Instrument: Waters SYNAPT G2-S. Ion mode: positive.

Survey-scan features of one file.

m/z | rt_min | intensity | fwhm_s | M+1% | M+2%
124.087 | 0.77 | 3.3e3 | 17 | - | -
453.125 | 0.77 | 2.8e3 | 12 | - | -
158.093 | 0.77 | 2.2e3 | 20 | - | -
332.095 | 0.77 | 2.0e3 | 24 | - | -
129.067 | 0.77 | 1.6e3 | 24 | - | -
159.078 | 0.77 | 1.4e3 | 24 | - | -
218.988 | 0.77 | 1.1e3 | 29 | - | -
150.092 | 0.85 | 3.5e3 | 13 | - | -
155.082 | 0.85 | 3.2e3 | 17 | - | -
251.102 | 0.85 | 3.2e3 | 32 | - | -
322.038 | 0.85 | 2.7e3 | 24 | - | -
126.055 | 0.85 | 2.7e3 | 20 | - | -
209.055 | 0.85 | 2.1e3 | 13 | - | -
123.056 | 0.85 | 1.7e3 | 44 | - | -
186.076 | 0.85 | 1.6e3 | 17 | - | -
215.103 | 0.85 | 1.5e3 | 25 | - | -
118.064 | 0.85 | 1.3e3 | 32 | - | -
219.048 | 0.85 | 1.3e3 | 17 | - | -
258.980 | 0.85 | 1.2e3 | 20 | - | -
147.077 | 0.85 | 1.0e3 | 41 | - | -
244.129 | 0.85 | 8.9e2 | 20 | - | -
209.093 | 0.85 | 7.1e2 | 17 | - | -
187.108 | 0.91 | 3.4e3 | 17 | - | -
255.095 | 0.91 | 3.3e3 | 17 | - | -
156.065 | 0.91 | 2.6e3 | 33 | - | -
356.948 | 0.91 | 1.9e3 | 17 | - | -
404.998 | 0.91 | 1.9e3 | 15 | - | -
261.988 | 0.91 | 1.6e3 | 24 | - | -
241.082 | 0.91 | 1.4e3 | 20 | - | -
431.937 | 0.91 | 1.3e3 | 20 | - | -
223.939 | 0.91 | 1.3e3 | 24 | - | -
230.187 | 0.99 | 2.9e3 | 15 | - | -
128.071 | 0.99 | 2.4e3 | 29 | - | -
272.124 | 0.99 | 2.3e3 | 15 | - | -
248.150 | 0.99 | 2.1e3 | 20 | - | -
220.063 | 0.99 | 1.6e3 | 24 | - | -
173.961 | 0.99 | 1.2e3 | 20 | - | -
198.062 | 0.99 | 1.1e3 | 15 | - | -
188.128 | 0.99 | 1.1e3 | 20 | - | -
242.982 | 0.99 | 6.8e2 | 17 | - | -
230.114 | 1.05 | 3.5e3 | 28 | - | -
100.076 | 1.05 | 3.4e3 | 25 | - | -
215.139 | 1.05 | 3.2e3 | 20 | - | -
212.054 | 1.05 | 3.1e3 | 20 | - | -
190.017 | 1.05 | 2.9e3 | 20 | - | -
230.081 | 1.05 | 2.4e3 | 17 | - | -
224.053 | 1.05 | 2.3e3 | 17 | - | -
284.074 | 1.05 | 2.2e3 | 20 | - | -
350.123 | 1.05 | 2.1e3 | 17 | - | -
227.139 | 1.05 | 2.1e3 | 12 | - | -
229.033 | 1.05 | 1.9e3 | 24 | - | -
154.087 | 1.05 | 1.8e3 | 24 | - | -
418.131 | 1.05 | 1.7e3 | 20 | - | -
197.006 | 1.05 | 1.6e3 | 17 | - | -
263.112 | 1.05 | 1.5e3 | 34 | - | -
178.050 | 1.05 | 1.3e3 | 28 | - | -
124.992 | 1.05 | 1.2e3 | 25 | - | -
136.932 | 1.10 | 2.6e3 | 53 | - | -
137.060 | 1.10 | 2.1e3 | 32 | - | -
238.094 | 1.10 | 2.1e3 | 24 | - | -
354.129 | 1.10 | 1.6e3 | 15 | - | -
177.066 | 1.10 | 1.5e3 | 24 | - | -
287.100 | 1.10 | 1.3e3 | 57 | - | -
341.028 | 1.10 | 1.1e3 | 24 | - | -
275.124 | 1.10 | 9.9e2 | 20 | - | -
347.033 | 1.10 | 8.3e2 | 20 | - | -
193.931 | 1.10 | 6.3e2 | 40 | - | -
326.128 | 1.10 | 5.4e2 | 17 | - | -
149.022 | 1.18 | 3.5e3 | 20 | - | -
121.065 | 1.18 | 3.1e3 | 17 | - | -
199.021 | 1.18 | 3.1e3 | 24 | - | -
184.097 | 1.18 | 2.4e3 | 20 | - | -
274.103 | 1.18 | 1.9e3 | 24 | - | -
217.119 | 1.18 | 1.8e3 | 28 | - | -
397.110 | 1.18 | 1.8e3 | 28 | - | -
157.098 | 1.18 | 1.6e3 | 25 | - | -
310.101 | 1.18 | 1.4e3 | 24 | - | -
152.057 | 1.18 | 1.2e3 | 13 | - | -
171.113 | 1.18 | 1.1e3 | 28 | - | -
308.086 | 1.18 | 1.1e3 | 21 | - | -
226.107 | 1.18 | 1.0e3 | 20 | - | -
134.026 | 1.18 | 4.8e2 | 17 | - | -
230.102 | 1.24 | 3.5e3 | 17 | - | -
156.139 | 1.24 | 3.2e3 | 17 | - | -
281.075 | 1.24 | 1.3e3 | 17 | - | -
153.103 | 1.24 | 5.8e2 | 23 | - | -
185.093 | 1.32 | 2.7e3 | 28 | - | -
384.188 | 1.32 | 1.5e3 | 40 | - | -
339.093 | 1.32 | 1.4e3 | 20 | - | -
210.135 | 1.32 | 1.3e3 | 17 | - | -
291.163 | 1.32 | 1.3e3 | 28 | - | -
263.075 | 1.32 | 8.6e2 | 20 | - | -
180.981 | 1.38 | 2.9e3 | 15 | - | -
173.079 | 1.38 | 2.9e3 | 20 | - | -
167.033 | 1.38 | 2.7e3 | 25 | - | -
187.058 | 1.38 | 2.2e3 | 25 | - | -
166.123 | 1.38 | 2.0e3 | 17 | - | -
213.088 | 1.38 | 1.8e3 | 17 | - | -
359.038 | 1.38 | 1.7e3 | 17 | - | -
243.042 | 1.38 | 1.6e3 | 17 | - | -
237.086 | 1.38 | 1.6e3 | 25 | - | -
300.052 | 1.38 | 1.5e3 | 28 | - | -
139.989 | 1.38 | 8.0e2 | 37 | - | -
215.971 | 1.38 | 6.6e2 | 25 | - | -
115.966 | 1.38 | 6.2e2 | 23 | - | -
197.130 | 1.38 | 4.0e2 | 17 | - | -
187.108 | 1.46 | 3.3e3 | 23 | - | -
145.050 | 1.46 | 2.8e3 | 20 | - | -
251.137 | 1.46 | 2.3e3 | 12 | - | -
142.087 | 1.46 | 2.2e3 | 20 | - | -
112.076 | 1.46 | 2.0e3 | 48 | - | -
283.080 | 1.46 | 1.3e3 | 15 | - | -
112.957 | 1.46 | 7.8e2 | 28 | - | -
136.049 | 1.46 | 6.1e2 | 15 | - | -
198.088 | 1.46 | 6.0e2 | 15 | - | -
288.123 | 1.52 | 3.4e3 | 49 | - | -
201.074 | 1.52 | 1.9e3 | 29 | - | -
423.088 | 1.52 | 1.4e3 | 12 | - | -
195.913 | 1.52 | 1.4e3 | 28 | - | -
273.095 | 1.52 | 1.4e3 | 24 | - | -
190.934 | 1.52 | 1.3e3 | 25 | - | -
240.089 | 1.52 | 1.1e3 | 41 | - | -
268.912 | 1.52 | 8.8e2 | 17 | - | -
170.024 | 1.52 | 8.0e2 | 15 | - | -
256.079 | 1.52 | 7.6e2 | 44 | - | -
164.987 | 1.52 | 6.5e2 | 28 | - | -
191.941 | 1.52 | 6.5e2 | 28 | - | -
151.924 | 1.52 | 5.3e2 | 25 | - | -
100.958 | 1.52 | 5.1e2 | 28 | - | -
113.964 | 1.57 | 2.0e3 | 48 | - | -
167.918 | 1.57 | 7.6e2 | 20 | - | -
159.958 | 1.57 | 6.0e2 | 25 | - | -
126.030 | 1.65 | 3.1e3 | 12 | - | -
137.988 | 1.65 | 1.7e3 | 41 | - | -
244.062 | 1.65 | 1.7e3 | 25 | - | -
196.133 | 1.65 | 1.6e3 | 20 | - | -
406.096 | 1.65 | 1.3e3 | 20 | - | -
161.071 | 1.71 | 3.0e3 | 25 | - | -
191.082 | 1.71 | 2.8e3 | 34 | - | -
124.076 | 1.79 | 3.1e3 | 17 | - | -
270.096 | 1.79 | 2.8e3 | 12 | - | -
204.102 | 1.85 | 3.5e3 | 55 | - | -
307.164 | 1.85 | 3.3e3 | 29 | - | -
140.071 | 1.85 | 3.2e3 | 33 | - | -
162.092 | 1.85 | 2.5e3 | 26 | - | -
182.118 | 1.85 | 2.3e3 | 26 | - | -
240.086 | 1.85 | 2.1e3 | 22 | - | -
339.069 | 1.94 | 3.2e3 | 37 | - | -
413.105 | 1.94 | 3.1e3 | 17 | - | -
268.119 | 1.94 | 3.1e3 | 33 | - | -
266.102 | 1.94 | 3.0e3 | 24 | - | -
206.118 | 1.94 | 2.9e3 | 24 | - | -
208.133 | 1.94 | 2.6e3 | 24 | - | -
183.064 | 1.94 | 2.4e3 | 29 | - | -
239.139 | 1.94 | 2.2e3 | 38 | - | -
394.112 | 1.94 | 2.1e3 | 29 | - | -
285.092 | 1.94 | 1.9e3 | 29 | - | -
294.135 | 1.94 | 1.6e3 | 50 | - | -
168.102 | 2.00 | 3.5e3 | 29 | - | -
262.107 | 2.00 | 3.5e3 | 29 | - | -
273.060 | 2.00 | 3.4e3 | 29 | - | -
149.071 | 2.00 | 3.3e3 | 21 | - | -
206.081 | 2.00 | 3.2e3 | 38 | - | -
236.128 | 2.00 | 3.2e3 | 29 | - | -
251.102 | 2.00 | 3.2e3 | 33 | - | -
304.119 | 2.00 | 3.1e3 | 45 | - | -
125.060 | 2.00 | 3.0e3 | 21 | - | -
234.113 | 2.00 | 2.8e3 | 34 | - | -
252.123 | 2.00 | 2.8e3 | 50 | - | -
246.112 | 2.00 | 2.5e3 | 21 | - | -
224.128 | 2.00 | 2.5e3 | 55 | - | -
286.072 | 2.00 | 2.4e3 | 46 | - | -
264.086 | 2.00 | 2.3e3 | 34 | - | -
396.129 | 2.00 | 2.3e3 | 43 | - | -
267.083 | 2.00 | 2.3e3 | 50 | - | -
244.097 | 2.00 | 2.0e3 | 63 | - | -
210.076 | 2.00 | 2.0e3 | 38 | - | -
145.065 | 2.00 | 2.0e3 | 43 | - | -
199.095 | 2.00 | 1.8e3 | 33 | - | -
278.139 | 2.00 | 1.8e3 | 26 | - | -
162.022 | 2.00 | 1.7e3 | 33 | - | -
232.097 | 2.06 | 3.4e3 | 29 | - | -
215.090 | 2.06 | 3.2e3 | 29 | - | -
301.120 | 2.06 | 2.9e3 | 29 | - | -
306.135 | 2.06 | 2.8e3 | 41 | - | -
276.124 | 2.06 | 2.6e3 | 55 | - | -
227.125 | 2.06 | 2.5e3 | 38 | - | -
417.137 | 2.06 | 2.4e3 | 43 | - | -
227.088 | 2.06 | 2.4e3 | 29 | - | -
280.117 | 2.06 | 2.4e3 | 38 | - | -
218.118 | 2.06 | 2.3e3 | 16 | - | -
292.118 | 2.06 | 2.2e3 | 26 | - | -
161.060 | 2.06 | 2.2e3 | 75 | - | -
427.121 | 2.06 | 1.7e3 | 33 | - | -
181.086 | 2.14 | 3.5e3 | 29 | - | -
429.172 | 2.14 | 3.4e3 | 38 | - | -
230.081 | 2.14 | 3.3e3 | 38 | - | -
451.120 | 2.14 | 3.2e3 | 29 | - | -
467.187 | 2.14 | 3.1e3 | 26 | - | -
235.058 | 2.14 | 3.0e3 | 22 | - | -
278.103 | 2.14 | 2.9e3 | 29 | - | -
167.072 | 2.14 | 2.7e3 | 34 | - | -
407.095 | 2.14 | 2.7e3 | 38 | - | -
369.116 | 2.14 | 2.6e3 | 33 | - | -
135.081 | 2.14 | 2.5e3 | 22 | - | -
421.110 | 2.14 | 2.3e3 | 83 | - | -
441.136 | 2.14 | 2.3e3 | 55 | - | -
415.156 | 2.14 | 2.2e3 | 34 | - | -
282.134 | 2.14 | 1.6e3 | 29 | - | -
183.101 | 2.20 | 2.6e3 | 41 | - | -
242.080 | 2.34 | 2.9e3 | 24 | - | -
371.131 | 2.42 | 2.8e3 | 42 | - | -
249.075 | 2.42 | 2.7e3 | 41 | - | -
179.107 | 2.42 | 2.6e3 | 54 | - | -
253.105 | 2.48 | 2.8e3 | 33 | - | -
251.090 | 2.48 | 2.7e3 | 46 | - | -
449.105 | 2.48 | 2.6e3 | 17 | - | -
305.100 | 2.48 | 2.6e3 | 29 | - | -
254.137 | 2.48 | 2.4e3 | 24 | - | -
189.091 | 2.48 | 2.4e3 | 61 | - | -
479.153 | 2.48 | 2.1e3 | 20 | - | -
453.137 | 2.48 | 2.1e3 | 38 | - | -
433.111 | 2.48 | 2.1e3 | 49 | - | -
161.097 | 2.48 | 2.1e3 | 61 | - | -
103.056 | 2.48 | 1.7e3 | 20 | - | -
189.128 | 2.48 | 1.7e3 | 24 | - | -
273.076 | 2.48 | 1.6e3 | 36 | - | -
309.131 | 2.54 | 3.4e3 | 17 | - | -
277.106 | 2.54 | 2.9e3 | 21 | - | -
365.120 | 2.54 | 2.7e3 | 46 | - | -
463.121 | 2.54 | 2.7e3 | 37 | - | -
371.167 | 2.54 | 2.6e3 | 29 | - | -
159.117 | 2.54 | 2.4e3 | 29 | - | -
315.136 | 2.54 | 2.1e3 | 29 | - | -
465.171 | 2.54 | 2.0e3 | 17 | - | -
318.227 | 2.54 | 2.0e3 | 25 | - | -
175.076 | 2.54 | 1.4e3 | 49 | - | -
229.086 | 2.54 | 1.2e3 | 37 | - | -
138.092 | 2.54 | 1.2e3 | 20 | - | -
399.163 | 2.62 | 3.4e3 | 17 | - | -
131.086 | 2.62 | 2.9e3 | 51 | - | -
167.107 | 2.62 | 2.9e3 | 41 | - | -
121.102 | 2.62 | 1.8e3 | 29 | - | -
231.101 | 2.62 | 1.8e3 | 37 | - | -
451.158 | 2.62 | 1.6e3 | 61 | - | -
222.112 | 2.62 | 1.5e3 | 41 | - | -
163.112 | 2.62 | 1.5e3 | 49 | - | -
317.101 | 2.62 | 1.2e3 | 58 | - | -
176.071 | 2.68 | 3.1e3 | 29 | - | -
137.097 | 2.68 | 2.7e3 | 42 | - | -
203.108 | 2.68 | 1.3e3 | 25 | - | -
175.112 | 2.76 | 1.8e3 | 78 | - | -
207.982 | 2.76 | 1.8e3 | 17 | - | -
161.133 | 2.76 | 1.3e3 | 53 | - | -
249.148 | 2.76 | 1.2e3 | 61 | - | -
219.175 | 2.76 | 9.9e2 | 69 | - | -
153.029 | 2.82 | 2.8e3 | 17 | - | -
184.097 | 2.82 | 2.0e3 | 22 | - | -
219.102 | 2.91 | 3.0e3 | 29 | - | -
233.079 | 2.91 | 2.8e3 | 24 | - | -
195.087 | 2.91 | 8.1e2 | 86 | - | -
485.198 | 2.91 | 6.7e2 | 77 | - | -
329.215 | 2.96 | 3.0e3 | 44 | - | -
307.115 | 2.96 | 2.9e3 | 20 | - | -
325.162 | 2.96 | 1.9e3 | 25 | - | -
231.063 | 2.96 | 1.8e3 | 40 | - | -
252.123 | 2.96 | 1.4e3 | 29 | - | -
447.125 | 2.96 | 1.2e3 | 41 | - | -
311.183 | 3.02 | 3.1e3 | 17 | - | -
467.153 | 3.02 | 2.5e3 | 24 | - | -
469.168 | 3.02 | 2.5e3 | 24 | - | -
217.123 | 3.02 | 1.6e3 | 74 | - | -
297.167 | 3.02 | 1.5e3 | 25 | - | -
178.087 | 3.02 | 8.4e2 | 25 | - | -
138.055 | 3.02 | 7.3e2 | 20 | - | -
316.118 | 3.02 | 6.5e2 | 25 | - | -
269.150 | 3.10 | 2.6e3 | 24 | - | -
123.081 | 3.10 | 2.6e3 | 45 | - | -
189.054 | 3.10 | 2.0e3 | 13 | - | -
265.143 | 3.10 | 1.9e3 | 25 | - | -
333.133 | 3.10 | 1.5e3 | 15 | - | -
231.101 | 3.10 | 1.4e3 | 86 | - | -
245.080 | 3.10 | 1.3e3 | 69 | - | -
355.136 | 3.10 | 1.2e3 | 25 | - | -
330.135 | 3.10 | 8.7e2 | 24 | - | -
351.143 | 3.10 | 6.6e2 | 20 | - | -
341.177 | 3.16 | 3.1e3 | 29 | - | -
332.152 | 3.16 | 3.0e3 | 29 | - | -
247.133 | 3.16 | 2.0e3 | 25 | - | -
286.107 | 3.16 | 2.0e3 | 29 | - | -
195.101 | 3.16 | 2.0e3 | 36 | - | -
295.187 | 3.16 | 1.8e3 | 44 | - | -
261.111 | 3.16 | 1.7e3 | 57 | - | -
287.126 | 3.16 | 1.6e3 | 29 | - | -
173.097 | 3.16 | 1.6e3 | 29 | - | -
223.062 | 3.16 | 1.2e3 | 29 | - | -
471.185 | 3.16 | 8.4e2 | 52 | - | -
155.086 | 3.16 | 7.9e2 | 32 | - | -
107.050 | 3.24 | 2.9e3 | 32 | - | -
201.956 | 3.24 | 1.4e3 | 211 | - | -
454.212 | 3.24 | 1.2e3 | 41 | - | -
226.112 | 3.24 | 9.7e2 | 29 | - | -
339.176 | 3.24 | 9.6e2 | 29 | - | -
297.112 | 3.24 | 7.2e2 | 44 | - | -
473.104 | 3.24 | 6.9e2 | 32 | - | -
261.148 | 3.24 | 5.0e2 | 20 | - | -
279.121 | 3.30 | 3.5e3 | 20 | - | -
244.098 | 3.30 | 2.0e3 | 17 | - | -
289.105 | 3.30 | 1.3e3 | 74 | - | -
221.117 | 3.30 | 1.2e3 | 69 | - | -
273.167 | 3.30 | 1.2e3 | 17 | - | -
313.106 | 3.30 | 1.1e3 | 33 | - | -
337.162 | 3.30 | 8.2e2 | 32 | - | -
303.075 | 3.30 | 7.9e2 | 32 | - | -
233.153 | 3.38 | 2.0e3 | 15 | - | -
225.124 | 3.38 | 1.6e3 | 45 | - | -
277.142 | 3.38 | 1.0e3 | 82 | - | -
207.112 | 3.38 | 9.5e2 | 15 | - | -
209.080 | 3.44 | 3.2e3 | 29 | - | -
371.167 | 3.44 | 3.2e3 | 17 | - | -
469.178 | 3.44 | 2.7e3 | 33 | - | -
269.136 | 3.44 | 2.7e3 | 25 | - | -
292.119 | 3.44 | 2.2e3 | 28 | - | -
282.131 | 3.44 | 2.1e3 | 20 | - | -
225.043 | 3.44 | 1.8e3 | 32 | - | -
232.096 | 3.44 | 1.4e3 | 15 | - | -
122.029 | 3.44 | 7.3e2 | 24 | - | -
305.136 | 3.50 | 3.3e3 | 40 | - | -
140.069 | 3.50 | 2.2e3 | 62 | - | -
129.067 | 3.50 | 2.1e3 | 24 | - | -
125.097 | 3.50 | 1.2e3 | 17 | - | -
365.120 | 3.58 | 2.7e3 | 17 | - | -
358.222 | 3.58 | 2.6e3 | 42 | - | -
401.141 | 3.58 | 2.1e3 | 28 | - | -
309.167 | 3.58 | 1.9e3 | 57 | - | -
307.151 | 3.58 | 1.7e3 | 17 | - | -
304.157 | 3.58 | 1.4e3 | 37 | - | -
181.012 | 3.58 | 1.1e3 | 29 | - | -
247.058 | 3.58 | 9.4e2 | 40 | - | -
341.156 | 3.58 | 6.2e2 | 44 | - | -
222.111 | 3.58 | 4.5e2 | 32 | - | -
282.222 | 3.58 | 4.3e2 | 28 | - | -
191.143 | 3.64 | 3.5e3 | 20 | - | -
461.104 | 3.64 | 2.5e3 | 28 | - | -
293.172 | 3.64 | 1.7e3 | 42 | - | -
394.197 | 3.64 | 1.3e3 | 42 | - | -
431.188 | 3.64 | 9.3e2 | 42 | - | -
149.133 | 3.64 | 8.7e2 | 28 | - | -
465.137 | 3.64 | 6.6e2 | 37 | - | -
249.111 | 3.72 | 3.4e3 | 65 | - | -
167.107 | 3.72 | 2.5e3 | 25 | - | -
229.082 | 3.72 | 2.3e3 | 20 | - | -
173.079 | 3.72 | 1.5e3 | 50 | - | -
309.180 | 3.72 | 1.3e3 | 49 | - | -
223.096 | 3.78 | 3.4e3 | 20 | - | -
305.101 | 3.78 | 3.3e3 | 28 | - | -
165.055 | 3.78 | 2.9e3 | 17 | - | -
455.189 | 3.78 | 1.2e3 | 119 | - | -
304.115 | 3.78 | 5.0e2 | 37 | - | -
327.128 | 3.78 | 4.3e2 | 20 | - | -
323.144 | 3.78 | 4.0e2 | 28 | - | -
237.934 | 3.78 | 3.7e2 | 28 | - | -
113.987 | 3.86 | 3.2e3 | 12 | - | -
421.110 | 3.86 | 3.2e3 | 20 | - | -
407.132 | 3.86 | 3.1e3 | 20 | - | -
377.085 | 3.86 | 2.8e3 | 32 | - | -
405.115 | 3.86 | 2.2e3 | 45 | - | -
343.135 | 3.86 | 1.7e3 | 28 | - | -
423.126 | 3.92 | 2.4e3 | 40 | - | -
185.116 | 3.92 | 2.1e3 | 28 | - | -
205.122 | 3.92 | 1.5e3 | 57 | - | -
410.149 | 3.92 | 1.2e3 | 17 | - | -
443.153 | 3.92 | 1.1e3 | 20 | - | -
152.987 | 3.92 | 5.4e2 | 113 | - | -
136.931 | 3.97 | 1.1e3 | 175 | - | -
523.253 | 4.05 | 7.0e2 | 53 | - | -
487.122 | 4.05 | 4.9e2 | 32 | - | -
261.114 | 4.11 | 2.8e3 | 20 | - | -
291.086 | 4.11 | 1.8e3 | 28 | - | -
397.147 | 4.11 | 1.7e3 | 21 | - | -
281.070 | 4.11 | 7.6e2 | 17 | - | -
331.113 | 4.11 | 6.3e2 | 33 | - | -
273.110 | 4.19 | 1.5e3 | 60 | - | -
209.048 | 4.19 | 1.5e3 | 12 | - | -
114.067 | 4.19 | 5.8e2 | 134 | - | -
399.162 | 4.25 | 2.9e3 | 37 | - | -
413.142 | 4.25 | 2.3e3 | 40 | - | -
149.097 | 4.25 | 2.2e3 | 20 | - | -
159.117 | 4.25 | 2.2e3 | 20 | - | -
128.063 | 4.25 | 1.9e3 | 17 | - | -
141.069 | 4.25 | 1.9e3 | 17 | - | -
232.997 | 4.25 | 1.8e3 | 32 | - | -
219.138 | 4.25 | 1.7e3 | 32 | - | -
223.132 | 4.25 | 1.7e3 | 45 | - | -
201.127 | 4.25 | 1.6e3 | 32 | - | -
143.086 | 4.25 | 1.6e3 | 32 | - | -
157.102 | 4.25 | 1.5e3 | 42 | - | -
183.116 | 4.25 | 1.5e3 | 29 | - | -
407.108 | 4.25 | 1.2e3 | 32 | - | -
154.967 | 4.25 | 1.0e3 | 97 | - | -
